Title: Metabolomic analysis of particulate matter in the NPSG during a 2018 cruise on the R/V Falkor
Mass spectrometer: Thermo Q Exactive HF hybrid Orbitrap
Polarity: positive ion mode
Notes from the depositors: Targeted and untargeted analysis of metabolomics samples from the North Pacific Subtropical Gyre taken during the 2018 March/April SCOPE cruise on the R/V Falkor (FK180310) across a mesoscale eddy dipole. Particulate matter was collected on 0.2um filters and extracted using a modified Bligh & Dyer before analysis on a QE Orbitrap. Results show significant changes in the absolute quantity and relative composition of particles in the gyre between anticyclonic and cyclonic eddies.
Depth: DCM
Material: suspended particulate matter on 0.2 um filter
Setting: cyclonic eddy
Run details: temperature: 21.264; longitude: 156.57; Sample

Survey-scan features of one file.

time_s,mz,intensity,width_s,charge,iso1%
838,184.181,4.3e4,263,-,-
838,336.326,4.2e4,81,-,-
838,214.107,4.1e4,28,-,-
838,232.191,3.9e4,273,-,-
838,161.133,3.5e4,61,-,-
838,330.191,3.2e4,6,-,-
838,271.190,3.1e4,9,-,-
839,132.102,2.0e5,593,-,-
839,243.123,1.4e5,396,-,-
839,101.071,1.1e5,10,-,-
839,172.133,6.3e4,373,-,-
839,174.113,6.0e4,324,-,-
839,149.060,4.7e4,304,-,-
839,259.118,4.3e4,110,-,-
839,123.965,4.2e4,6,-,-
839,139.087,3.6e4,15,-,-
840,210.160,6.6e4,524,-,-
840,179.143,5.4e4,208,-,-
840,244.191,4.2e4,321,-,-
840,243.159,3.5e4,6,-,-
841,470.882,1.5e5,100,-,-
841,130.050,7.3e4,94,-,-
841,112.051,7.1e4,303,-,-
841,98.069,6.1e4,207,-,-
841,85.065,5.8e4,208,-,-
841,350.181,5.0e4,187,-,-
841,136.022,5.0e4,394,-,-
841,277.199,4.9e4,95,-,-
841,585.877,4.5e4,57,-,-
841,294.155,4.5e4,88,-,-
841,327.180,4.2e4,62,-,-
841,222.149,3.9e4,44,-,-
841,168.044,3.9e4,27,-,-
841,142.086,3.8e4,35,-,-
841,216.123,3.6e4,30,-,-
841,205.155,3.4e4,10,-,-
841,147.080,3.3e4,12,-,-
842,499.824,4.3e4,49,-,-
842,166.071,3.5e4,10,-,-
842,182.032,1.3e5,322,-,-
842,360.201,4.3e4,84,-,-
843,332.207,6.8e4,189,-,-
843,152.047,4.6e4,349,-,-
843,249.185,4.4e4,76,-,-
843,197.081,3.8e4,21,-,-
843,114.055,3.4e4,13,-,-
843,110.105,3.3e4,6,-,-
844,98.097,4.9e4,379,-,-
845,195.025,5.1e4,39,-,-
845,159.117,4.1e4,32,-,-
845,244.118,3.5e4,11,-,-
845,143.004,3.2e4,9,-,-
846,475.837,5.4e4,53,-,-
846,138.099,3.7e4,8,-,-
846,140.079,3.6e4,19,-,-
846,184.097,3.5e4,8,-,-
846,205.122,3.2e4,7,-,-
849,142.123,3.8e4,30,-,-
849,188.092,3.2e4,9,-,-
850,283.283,8.2e4,248,-,-
850,364.197,5.6e4,150,-,-
850,184.105,5.2e4,90,-,-
850,90.056,4.6e4,289,-,-
850,227.212,4.6e4,275,-,-
850,360.238,4.3e4,57,-,-
850,154.123,3.9e4,205,-,-
850,218.103,3.5e4,19,-,-
850,278.212,3.4e4,8,-,-
850,140.107,3.3e4,33,-,-
851,269.035,2.1e5,229,-,-
851,115.123,1.1e5,378,-,-
851,396.914,1.0e5,134,-,-
851,324.202,8.4e4,245,-,-
851,141.007,7.0e4,166,-,-
851,320.170,6.9e4,148,-,-
851,352.197,6.2e4,111,-,-
851,212.019,5.3e4,19,-,-
851,220.118,5.2e4,174,-,-
851,316.212,5.2e4,89,-,-
851,408.223,5.2e4,167,-,-
851,143.107,5.0e4,211,-,-
851,394.244,4.8e4,125,-,-
851,153.127,4.5e4,272,-,-
851,202.108,4.2e4,59,-,-
851,410.239,3.9e4,30,-,-
851,335.190,3.6e4,40,-,-
852,346.223,6.1e4,203,-,-
852,203.092,4.4e4,136,-,-
852,242.977,4.1e4,11,-,-
852,274.201,3.4e4,11,-,-
853,142.939,1.3e5,183,-,-
854,75.056,2.5e5,54,-,-
854,103.087,2.2e5,4,-,-
854,89.072,2.0e5,4,-,-
854,99.056,1.6e5,34,-,-
854,126.103,1.5e5,6,-,-
854,113.071,1.4e5,4,-,-
854,87.056,1.1e5,6,-,-
854,146.081,9.5e4,246,-,-
854,105.066,7.2e4,32,-,-
854,117.103,7.0e4,21,-,-
854,130.159,5.3e4,306,-,-
854,147.077,4.5e4,16,-,-
854,275.149,3.9e4,103,-,-
854,114.055,3.3e4,7,-,-
855,334.222,5.6e4,184,-,-
855,420.259,5.5e4,87,-,-
855,160.097,4.4e4,119,-,-
855,357.191,4.2e4,32,-,-
855,220.154,3.5e4,25,-,-
856,364.233,8.9e4,233,-,-
856,226.180,6.5e4,477,-,-
856,173.081,6.2e4,271,-,-
856,126.041,5.9e4,330,-,-
856,184.030,5.3e4,158,-,-
856,149.133,4.4e4,262,-,-
856,264.181,4.3e4,146,-,-
856,366.212,4.2e4,249,-,-
856,313.045,4.2e4,50,-,-
856,374.217,4.1e4,196,-,-
856,279.159,4.1e4,40,-,-
856,422.898,3.6e4,26,-,-
856,237.112,3.5e4,20,-,-
856,199.181,3.3e4,20,-,-
857,297.050,6.7e4,169,-,-
857,352.233,5.4e4,236,-,-
857,231.123,4.6e4,263,-,-
857,304.212,4.4e4,110,-,-
857,337.205,3.8e4,34,-,-
857,346.186,3.8e4,47,-,-
857,159.117,3.4e4,21,-,-
858,406.244,5.0e4,230,-,-
858,299.185,4.0e4,12,-,-
858,128.107,3.5e4,22,-,-
859,71.050,3.3e4,46,-,-
861,350.217,8.7e4,239,-,-
861,290.196,6.4e4,215,-,-
861,97.040,4.4e4,46,-,-
861,251.164,4.1e4,75,-,-
861,228.159,3.9e4,29,-,-
861,166.071,3.8e4,306,-,-
861,273.170,3.5e4,17,-,-
861,142.086,3.4e4,27,-,-
861,157.122,3.3e4,19,-,-
861,122.105,3.2e4,7,-,-
862,338.217,4.6e4,237,-,-
862,436.254,4.4e4,244,-,-
862,408.260,3.3e4,9,-,-
862,143.004,3.1e4,10,-,-
862,271.190,3.1e4,6,-,-
863,285.030,6.6e4,60,-,-
863,85.029,3.3e4,21,-,-
864,401.870,5.6e4,85,-,-
864,221.117,3.5e4,34,-,-
864,472.878,3.5e4,6,-,-
864,308.207,3.4e4,21,-,-
866,84.012,1.0e5,340,-,-
869,390.249,4.2e4,134,-,-
869,390.212,4.2e4,56,-,-
870,64.017,3.7e4,6,-,-
870,96.089,3.6e4,57,-,-
872,337.205,3.6e4,65,-,-
872,199.181,3.6e4,46,-,-
874,133.097,5.1e4,24,-,-
874,227.092,3.4e4,47,-,-
874,123.965,3.4e4,16,-,-
875,116.071,1.1e5,417,-,-
875,281.920,6.4e4,116,-,-
875,262.888,4.9e4,102,-,-
875,280.176,4.6e4,176,-,-
875,145.086,3.7e4,11,-,-
876,126.103,1.3e5,7,-,-
876,111.056,1.3e5,130,-,-
876,101.071,1.1e5,5,-,-
876,125.045,6.7e4,327,-,-
876,166.098,6.2e4,159,-,-
876,152.082,5.8e4,176,-,-
876,139.087,4.8e4,35,-,-
876,165.114,4.2e4,110,-,-
876,107.050,3.6e4,49,-,-
876,218.103,3.5e4,34,-,-
876,102.055,3.1e4,9,-,-
877,214.144,3.8e4,21,-,-
880,165.071,1.2e5,337,-,-
880,308.091,4.4e4,12,-,-
880,266.160,4.0e4,271,-,-
880,142.123,3.6e4,30,-,-
881,297.898,4.0e4,87,-,-
881,272.150,3.4e4,80,-,-
881,196.133,3.3e4,22,-,-
881,331.175,3.1e4,11,-,-
882,442.884,5.0e4,104,-,-
882,73.532,3.8e4,40,-,-
882,178.123,3.6e4,144,-,-
882,110.069,3.2e4,35,-,-
883,272.186,3.3e4,27,-,-
883,278.212,3.2e4,13,-,-
884,98.995,3.2e4,8,-,-
884,142.086,3.4e4,4,-,-
885,183.113,3.2e4,10,-,-
886,122.105,3.8e4,27,-,-
886,137.133,3.2e4,43,-,-
888,322.947,7.3e4,100,-,-
889,216.123,3.5e4,34,-,-
889,290.269,3.3e4,21,-,-
889,273.170,3.1e4,6,-,-
890,408.260,3.5e4,30,-,-
891,299.981,4.0e4,143,-,-
891,188.092,3.1e4,17,-,-
893,243.207,3.1e4,36,-,-
899,138.055,3.3e4,27,-,-
900,165.051,3.6e4,106,-,-
900,159.117,3.2e4,27,-,-
901,222.149,4.2e4,55,-,-
901,346.186,3.2e4,29,-,-
902,382.244,4.9e4,168,-,-
902,384.934,4.9e4,118,-,-
902,418.244,3.7e4,62,-,-
902,202.108,3.6e4,69,-,-
902,201.963,3.3e4,67,-,-
902,269.011,3.2e4,18,-,-
902,228.232,3.2e4,26,-,-
902,286.165,3.1e4,9,-,-
903,168.596,5.0e4,27,-,-
903,277.199,4.0e4,262,-,-
903,360.202,3.6e4,63,-,-
903,218.103,3.3e4,4,-,-
904,315.180,3.8e4,162,-,-
908,101.071,2.7e5,5,-,-
908,97.077,2.4e5,4,-,-
908,103.087,1.9e5,4,-,-
908,126.066,1.8e5,25,-,-
908,125.071,1.8e5,151,-,-
908,129.102,1.8e5,15,-,-
908,126.103,1.8e5,5,-,-
908,98.072,1.7e5,4,-,-
908,115.087,1.5e5,4,-,-
908,127.087,1.5e5,4,-,-
908,109.076,1.5e5,4,-,-
908,113.071,1.5e5,4,-,-
908,140.082,1.3e5,4,-,-
908,130.967,9.9e4,4,-,-
908,125.108,8.7e4,349,-,-
908,122.072,7.6e4,254,-,-
908,117.103,6.3e4,3,-,-
908,129.066,6.3e4,7,-,-
908,97.040,4.9e4,300,-,-
908,139.087,4.5e4,30,-,-
908,105.066,3.9e4,9,-,-
908,88.051,3.8e4,7,-,-
908,224.128,3.8e4,106,-,-
908,105.954,3.5e4,104,-,-
908,153.102,3.4e4,10,-,-
908,318.155,3.3e4,9,-,-
908,237.112,3.2e4,7,-,-
908,114.055,3.2e4,13,-,-
908,161.133,3.2e4,17,-,-
908,102.055,3.1e4,5,-,-
913,285.133,3.2e4,26,-,-
915,344.916,4.6e4,119,-,-
915,335.190,3.3e4,21,-,-
915,143.030,3.1e4,39,-,-
917,295.191,3.3e4,8,-,-
917,158.165,3.3e4,29,-,-
918,258.955,5.0e4,149,-,-
919,242.977,4.8e4,163,-,-
919,336.326,3.2e4,20,-,-
919,216.123,3.1e4,20,-,-
920,284.004,5.9e4,133,-,-
920,237.112,3.1e4,13,-,-
922,360.238,3.5e4,9,-,-
922,410.239,3.1e4,8,-,-
923,224.979,2.6e5,205,-,-
923,175.112,3.4e4,21,-,-
923,278.212,3.1e4,24,-,-
924,240.957,5.5e4,206,-,-
925,310.310,4.8e4,180,-,-
927,225.980,3.9e4,80,-,-
930,73.532,3.2e4,34,-,-
931,303.902,6.5e4,127,-,-
931,110.105,3.2e4,39,-,-
931,221.117,3.2e4,51,-,-
933,101.071,1.4e5,4,-,-
933,105.066,4.4e4,21,-,-
933,142.123,3.7e4,58,-,-
933,228.232,3.3e4,13,-,-
933,88.040,3.2e4,11,-,-
935,143.030,3.5e4,22,-,-
935,318.155,3.1e4,28,-,-
936,390.212,3.1e4,25,-,-
940,357.099,6.1e4,305,-,-
940,84.045,3.3e4,89,-,-
940,330.191,3.2e4,16,-,-
941,170.068,2.2e5,24,-,-
941,214.144,3.1e4,57,-,-
943,102.128,4.0e4,213,-,-
943,142.086,3.1e4,5,-,-
945,332.170,3.5e4,19,-,-
945,170.570,3.5e4,18,-,-
948,294.155,3.6e4,39,-,-
948,159.117,3.2e4,8,-,-
948,196.097,3.2e4,18,-,-
949,71.050,3.2e4,13,-,-
952,226.976,4.4e4,187,-,-
954,348.967,4.9e4,136,-,-
954,336.326,3.5e4,41,-,-
956,222.149,3.3e4,101,-,-
958,278.212,3.1e4,20,-,-
960,236.149,3.4e4,33,-,-
960,360.238,3.1e4,29,-,-
963,191.107,3.4e4,80,-,-
963,325.201,3.2e4,33,-,-
965,84.081,5.1e4,52,-,-
965,138.055,3.2e4,86,-,-
967,160.097,3.6e4,209,-,-
967,117.103,3.5e4,14,-,-
967,196.097,3.3e4,23,-,-
968,202.108,3.2e4,21,-,-
969,147.113,1.2e5,37,-,-
969,114.055,3.3e4,20,-,-
971,166.046,2.4e5,346,-,-
971,282.970,7.9e4,156,-,-
971,96.089,3.8e4,75,-,-
971,143.030,3.3e4,57,-,-
972,304.212,4.1e4,84,-,-
972,408.259,3.4e4,15,-,-
973,83.015,8.4e4,347,-,-
973,89.108,3.6e4,12,-,-
973,85.029,3.1e4,20,-,-
974,70.066,1.0e5,599,-,-
975,308.207,4.0e4,94,-,-
977,124.038,5.4e4,333,-,-
977,259.118,3.7e4,73,-,-
977,207.102,3.2e4,98,-,-
978,275.149,3.3e4,19,-,-
981,225.980,3.3e4,23,-,-
983,243.207,3.3e4,14,-,-
989,198.149,3.5e4,35,-,-
989,390.212,3.4e4,31,-,-
990,257.921,5.0e4,179,-,-
990,313.165,4.0e4,109,-,-
990,138.100,3.2e4,15,-,-
993,264.181,3.1e4,30,-,-
994,223.945,1.0e5,196,-,-
995,298.947,4.4e4,155,-,-
995,243.207,3.1e4,14,-,-
996,142.052,2.2e5,339,-,-
996,418.243,3.4e4,25,-,-
997,143.049,2.6e5,339,-,-
997,281.936,5.4e4,171,-,-
997,101.985,4.7e4,288,-,-
997,202.108,3.1e4,26,-,-
997,241.943,5.3e4,168,-,-
997,256.887,3.4e4,48,-,-
997,356.280,3.1e4,12,-,-
998,105.954,3.4e4,162,-,-
1002,196.133,3.7e4,100,-,-
1005,101.071,2.2e5,4,-,-
1005,89.072,2.0e5,4,-,-
1005,73.077,1.9e5,7,-,-
1005,103.087,1.5e5,4,-,-
1005,115.087,1.4e5,20,-,-
1005,130.098,1.3e5,6,-,-
1005,85.077,1.2e5,7,-,-
1005,131.118,8.8e4,364,-,-
1005,140.082,8.1e4,5,-,-
1005,112.087,8.1e4,7,-,-
1005,90.092,6.5e4,569,-,-
1005,158.093,6.4e4,33,-,-
1005,105.066,5.6e4,10,-,-
1005,88.051,5.2e4,7,-,-
1005,117.103,5.2e4,30,-,-
1005,166.098,4.8e4,92,-,-
1005,336.326,4.1e4,21,-,-
1005,224.128,3.2e4,69,-,-
1005,196.097,3.2e4,33,-,-
1006,203.092,3.7e4,177,-,-
1009,308.207,3.3e4,12,-,-
1010,238.115,4.2e4,35,-,-
1011,140.004,4.6e4,217,-,-
1011,176.116,3.9e4,36,-,-
1011,360.202,3.4e4,50,-,-
1012,210.113,3.6e4,48,-,-
1012,259.118,3.4e4,24,-,-
1013,294.191,5.7e4,278,-,-
1013,269.011,4.4e4,214,-,-
1013,294.155,3.6e4,44,-,-
1013,374.217,3.3e4,32,-,-
1014,221.117,3.2e4,15,-,-
1017,290.269,3.3e4,37,-,-
1018,360.238,3.2e4,7,-,-
1018,153.033,3.1e4,13,-,-
1026,168.044,4.3e4,301,-,-
1026,240.909,3.1e4,59,-,-
1026,197.009,2.2e5,233,-,-
1026,199.042,8.7e4,154,-,-
1026,182.024,6.1e4,183,-,-
1026,287.149,3.4e4,49,-,-
1026,102.128,3.3e4,137,-,-
1027,138.055,3.1e4,15,-,-
